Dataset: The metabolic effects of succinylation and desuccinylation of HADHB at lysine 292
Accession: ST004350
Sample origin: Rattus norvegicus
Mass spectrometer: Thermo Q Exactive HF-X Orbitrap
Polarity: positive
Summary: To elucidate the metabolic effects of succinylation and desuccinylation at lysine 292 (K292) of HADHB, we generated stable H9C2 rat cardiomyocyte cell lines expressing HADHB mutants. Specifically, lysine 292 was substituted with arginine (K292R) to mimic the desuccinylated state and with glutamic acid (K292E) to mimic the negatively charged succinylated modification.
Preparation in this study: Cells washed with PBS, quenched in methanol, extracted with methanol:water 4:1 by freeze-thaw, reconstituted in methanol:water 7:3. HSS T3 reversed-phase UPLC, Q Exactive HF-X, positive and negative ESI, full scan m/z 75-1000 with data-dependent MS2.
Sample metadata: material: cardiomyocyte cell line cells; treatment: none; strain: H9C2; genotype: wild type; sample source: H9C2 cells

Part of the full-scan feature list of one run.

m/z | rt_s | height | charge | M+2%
374.2392 | 420 | 9.3e6 | - | -
100.3193 | 420 | 7.0e6 | - | -
620.5841 | 420 | 5.6e6 | - | -
111.3256 | 420 | 5.1e6 | - | -
375.2342 | 420 | 4.3e6 | - | -
110.0912 | 421 | 9.0e6 | - | -
506.3184 | 421 | 8.5e6 | - | -
491.3463 | 421 | 8.0e6 | - | -
94.8277 | 421 | 5.6e6 | - | -
121.0933 | 421 | 5.0e6 | - | -
407.3863 | 421 | 4.7e6 | - | -
99.3350 | 421 | 3.9e6 | - | -
110.3381 | 421 | 3.7e6 | - | -
88.0744 | 422 | 8.0e6 | - | -
284.2942 | 422 | 4.7e6 | - | -
283.1749 | 422 | 6.8e6 | - | -
464.3145 | 422 | 5.9e6 | - | -
118.0865 | 422 | 2.9e6 | - | -
338.3406 | 423 | 8.2e6 | - | -
88.0776 | 423 | 6.4e6 | - | -
714.5684 | 423 | 6.0e6 | - | -
676.5008 | 425 | 6.4e6 | - | -
752.5590 | 425 | 4.4e6 | - | -
242.2841 | 425 | 4.2e6 | - | -
310.2844 | 425 | 2.9e6 | - | -
342.3369 | 425 | 2.5e6 | - | -
94.0656 | 425 | 2.4e6 | - | -
146.1172 | 425 | 6.3e6 | - | -
280.2487 | 425 | 3.6e6 | - | -
807.5725 | 425 | 3.5e6 | - | -
114.0664 | 425 | 2.5e6 | - | -
691.4793 | 425 | 2.3e6 | - | -
731.5348 | 425 | 1.9e6 | - | -
747.5752 | 426 | 3.5e6 | 1 | -
731.6091 | 426 | 3.2e6 | - | -
751.5406 | 426 | 3.1e6 | - | -
496.3397 | 426 | 2.6e6 | - | -
372.2930 | 427 | 5.2e6 | - | -
802.6188 | 427 | 3.9e6 | - | -
768.5787 | 427 | 3.0e6 | - | -
774.5953 | 428 | 3.5e6 | - | -
794.5997 | 428 | 2.8e6 | - | -
81.3933 | 428 | 1.5e6 | - | -
746.5563 | 428 | 6.6e6 | - | -
806.5758 | 428 | 5.2e6 | - | -
706.5968 | 428 | 1.6e6 | - | -
366.3198 | 429 | 1.0e7 | 1 | -
812.6101 | 429 | 3.6e6 | - | -
763.5484 | 429 | 3.5e6 | - | -
336.3101 | 429 | 3.4e6 | - | -
772.5858 | 429 | 2.5e6 | - | -
690.5433 | 429 | 1.8e6 | - | -
651.4101 | 430 | 6.5e6 | - | -
723.5002 | 430 | 4.2e6 | - | -
904.6978 | 430 | 3.7e6 | 1 | -
371.2772 | 430 | 2.6e6 | - | -
948.7151 | 430 | 2.5e6 | - | -
105.0426 | 430 | 9.0e5 | - | -
607.3805 | 431 | 1.1e7 | - | -
722.5078 | 431 | 9.0e6 | - | -
351.3225 | 431 | 4.2e6 | - | -
135.6030 | 431 | 1.6e6 | - | -
135.6087 | 431 | 1.5e6 | - | -
482.4046 | 431 | 8.1e6 | - | -
481.3749 | 431 | 6.2e6 | - | -
526.4321 | 431 | 5.6e6 | 1 | -
683.4313 | 431 | 4.1e6 | - | -
124.5967 | 431 | 3.4e6 | - | -
570.4592 | 431 | 3.2e6 | - | -
113.5906 | 431 | 2.7e6 | - | -
699.4035 | 431 | 2.1e6 | - | -
438.3783 | 431 | 1.9e6 | - | -
113.5954 | 431 | 1.9e6 | - | -
316.2301 | 431 | 1.8e6 | - | -
125.8406 | 431 | 1.1e6 | - | -
639.4070 | 432 | 1.0e7 | 1 | -
431.2768 | 432 | 5.3e6 | - | -
655.3820 | 432 | 3.7e6 | - | -
315.1793 | 432 | 2.0e6 | - | -
124.6023 | 432 | 1.8e6 | - | -
573.3959 | 432 | 1.7e6 | - | -
747.5752 | 432 | 1.6e6 | - | -
414.3192 | 433 | 1.1e7 | - | -
611.3534 | 433 | 7.1e6 | 1 | -
567.3274 | 433 | 6.9e6 | 1 | -
441.3237 | 433 | 6.7e6 | 1 | -
485.3456 | 433 | 5.2e6 | - | -
486.3873 | 433 | 4.1e6 | - | -
529.3736 | 433 | 3.1e6 | - | -
419.2775 | 433 | 3.1e6 | - | -
284.2940 | 433 | 2.1e6 | - | -
397.2925 | 433 | 2.0e6 | - | -
909.6545 | 433 | 1.9e6 | - | -
118.0652 | 433 | 1.5e6 | - | -
121.0649 | 433 | 1.5e6 | - | -
524.3682 | 433 | 1.2e6 | - | -
479.2792 | 434 | 3.7e6 | - | -
524.3037 | 434 | 1.8e6 | - | -
574.4291 | 434 | 1.5e6 | - | -
616.4639 | 434 | 1.2e6 | - | -
